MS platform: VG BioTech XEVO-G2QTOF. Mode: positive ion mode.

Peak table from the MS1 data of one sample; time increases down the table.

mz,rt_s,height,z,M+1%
433.022,57,4.6e2,-,-
244.154,57,3.6e2,-,-
176.097,57,3.3e2,-,-
204.121,57,3.1e2,-,-
256.083,57,5.0e2,-,-
335.073,57,4.6e2,-,-
591.988,57,4.5e2,-,-
149.065,57,4.3e2,-,-
463.063,57,4.2e2,-,-
354.111,57,3.3e2,-,-
370.080,57,7.3e2,2,29
124.039,57,5.0e2,-,-
739.154,57,4.6e2,1,29
262.037,57,4.0e2,-,-
305.029,57,3.7e2,-,-
199.152,57,3.6e2,-,-
228.048,57,3.4e2,-,-
494.011,57,5.9e2,-,-
143.033,57,4.6e2,-,-
307.077,57,4.3e2,-,-
294.003,57,4.2e2,-,-
113.023,57,3.7e2,-,-
414.048,57,3.3e2,-,-
70.065,58,7.3e2,-,-
113.101,58,4.8e2,-,-
410.015,58,4.8e2,-,-
380.004,58,3.3e2,-,-
271.078,58,3.2e2,-,-
157.012,58,6.9e2,-,-
306.002,58,5.6e2,-,-
84.080,58,4.7e2,-,-
592.988,58,3.8e2,-,-
101.022,58,3.8e2,-,-
365.110,58,3.6e2,-,-
838.135,58,3.4e2,-,-
186.111,58,4.2e2,-,-
429.932,58,5.0e2,-,-
836.120,58,4.7e2,-,-
650.214,58,3.1e2,-,-
335.076,58,4.9e2,-,-
494.019,58,4.2e2,-,-
496.018,58,3.6e2,-,-
200.164,58,8.0e2,-,-
664.113,58,5.3e2,1,30
384.083,58,4.6e2,-,-
291.011,58,3.1e2,-,-
230.990,58,7.7e2,-,-
242.138,58,6.3e2,-,-
460.202,58,5.7e2,-,-
176.091,58,7.5e2,-,-
348.069,58,5.1e2,-,-
324.013,58,4.6e2,-,-
368.002,58,4.2e2,-,-
288.140,58,3.2e2,-,-
335.070,58,3.2e2,-,-
307.087,59,6.8e2,-,-
278.974,59,4.6e2,-,-
291.021,59,3.6e2,-,-
244.152,59,3.5e2,-,-
174.076,59,7.9e2,-,-
256.078,59,3.1e2,-,-
277.031,59,6.2e2,-,-
277.939,59,4.7e2,-,-
219.966,59,4.5e2,-,-
128.073,59,3.4e2,-,-
104.108,59,3.3e2,-,-
69.036,59,3.3e2,-,-
157.023,59,6.1e2,-,-
429.931,59,3.8e2,-,-
72.081,60,5.5e2,-,-
138.054,60,4.9e2,-,-
664.125,60,3.5e2,-,-
104.106,60,3.3e2,-,-
157.015,60,6.4e2,-,-
277.934,60,5.3e2,-,-
463.064,60,3.1e2,-,-
254.969,60,3.6e2,-,-
261.036,60,9.1e2,-,-
172.060,60,3.1e2,-,-
174.885,60,3.1e2,-,-
495.012,60,8.9e2,-,-
405.012,60,5.3e2,-,-
365.105,60,3.6e2,-,-
291.020,61,6.7e2,-,-
254.964,61,3.8e2,-,-
463.052,61,3.3e2,-,-
307.084,61,3.1e2,-,-
405.005,61,4.1e2,-,-
517.007,61,3.6e2,-,-
174.888,61,3.4e2,-,-
463.066,61,3.6e2,-,-
85.027,61,3.1e2,-,-
310.091,61,5.8e2,-,-
396.031,61,4.8e2,-,-
277.033,62,3.3e2,-,-
175.018,62,3.9e2,-,-
160.095,62,4.3e2,-,-
144.983,62,3.3e2,-,-
278.972,62,3.1e2,-,-
263.013,62,7.5e2,-,-
